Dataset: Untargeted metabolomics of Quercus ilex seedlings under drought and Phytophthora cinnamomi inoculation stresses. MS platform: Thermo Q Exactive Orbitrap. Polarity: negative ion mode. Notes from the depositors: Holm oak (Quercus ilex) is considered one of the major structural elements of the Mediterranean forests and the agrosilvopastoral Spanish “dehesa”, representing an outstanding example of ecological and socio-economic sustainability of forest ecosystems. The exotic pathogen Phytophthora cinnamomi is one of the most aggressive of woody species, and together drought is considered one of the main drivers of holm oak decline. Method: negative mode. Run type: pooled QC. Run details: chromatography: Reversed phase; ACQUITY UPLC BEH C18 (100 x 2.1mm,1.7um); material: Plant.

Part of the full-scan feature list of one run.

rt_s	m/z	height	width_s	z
1	96.9693	5.5e7	1	-
1	96.9694	6.6e7	3	-
5	112.9853	2.8e8	3	-
5	96.9694	6.7e7	9	-
10	112.9853	3.0e8	1	-
11	112.9854	3.2e8	2	-
14	96.9695	6.0e7	1	-
15	112.9854	3.2e8	4	1
15	96.9694	6.5e7	3	1
16	112.9854	3.3e8	1	-
16	164.9567	9.4e6	22	-
17	96.9694	6.8e7	5	-
17	91.0035	9.0e6	7	-
21	112.9854	3.0e8	3	1
22	96.9694	5.9e7	2	-
23	210.9497	1.2e7	2	1
24	272.9587	2.7e8	3	1
24	158.9783	2.1e8	3	1
24	386.9390	5.4e7	2	-
24	288.9361	2.7e7	3	1
24	159.9790	2.5e7	3	1
24	174.9558	2.5e7	3	1
24	387.9398	2.4e7	2	-
24	388.9358	2.2e7	2	1
24	402.9162	2.1e7	2	1
24	130.9834	1.9e7	3	1
24	500.9192	1.2e7	2	-
25	303.9114	1.2e7	3	1
25	244.9636	1.2e7	3	1
25	178.9775	5.2e7	1	1
25	340.9456	2.0e7	3	1
26	226.9658	5.4e7	1	-
26	206.9724	2.1e7	2	1
26	294.9528	2.1e7	1	1
26	310.9268	1.4e7	1	1
26	242.9390	1.2e7	2	1
26	362.9403	1.1e7	1	1
26	378.9142	1.6e7	1	1
26	394.8880	9.9e6	1	1
26	128.9594	5.7e7	2	1
26	264.9341	2.7e7	1	1
26	180.9729	2.1e7	2	1
26	248.9601	1.9e7	2	1
26	348.8952	1.8e7	1	1
26	280.9079	1.8e7	1	1
26	332.9214	1.5e7	1	1
26	196.9467	1.2e7	2	1
26	364.8690	1.1e7	1	-
26	416.8827	9.6e6	1	-
26	432.8565	8.6e6	1	-
27	173.1041	1.2e7	2	1
27	112.9854	2.2e8	3	1
27	225.0612	1.9e8	3	1
27	131.0459	6.7e7	1	1
27	293.0487	6.0e7	1	-
27	96.9694	2.5e7	1	-
27	145.0616	1.9e7	1	-
27	311.1091	1.6e7	1	-
28	89.0242	1.8e7	1	-
28	92.9278	8.8e6	1	-
28	154.9279	8.5e6	1	-
28	215.0325	2.1e9	2	1
28	199.0376	3.1e8	2	1
28	146.0456	7.4e7	2	1
28	132.0299	4.1e7	2	1
28	275.0536	3.1e7	1	1
28	217.0474	2.2e7	2	1
28	197.8075	1.2e7	2	-
28	165.0401	1.7e9	2	1
28	195.0507	2.9e8	2	1
28	277.0324	1.5e8	2	1
28	245.0428	6.9e7	2	1
28	361.0900	6.2e7	2	1
28	96.9693	4.8e7	1	-
28	197.0219	2.0e7	2	1
28	105.0191	1.2e7	2	-
28	353.0889	1.9e8	1	1
28	223.0455	1.5e8	3	1
28	237.0612	1.5e8	1	1
28	207.0507	1.1e8	2	1
28	377.0848	9.2e7	1	1
28	209.0300	6.9e7	2	1
28	193.0350	5.3e7	2	1
28	352.0926	4.9e7	1	-
28	439.0868	4.2e7	1	1
28	367.1043	3.3e7	1	-
28	339.0731	2.8e7	1	-
28	113.0242	2.7e7	2	1
28	423.0911	2.2e7	2	1
28	132.0300	2.2e7	1	1
28	345.1031	2.0e7	2	1
28	239.0768	1.8e7	2	1
28	163.0610	1.6e7	2	1
28	119.0347	1.6e7	4	-
28	213.0167	1.2e7	2	-
28	307.0429	1.1e7	2	-
28	349.0899	1.1e7	1	-
28	124.9911	1.0e7	2	-
29	209.0664	5.0e8	3	1
29	267.0718	2.5e8	1	1
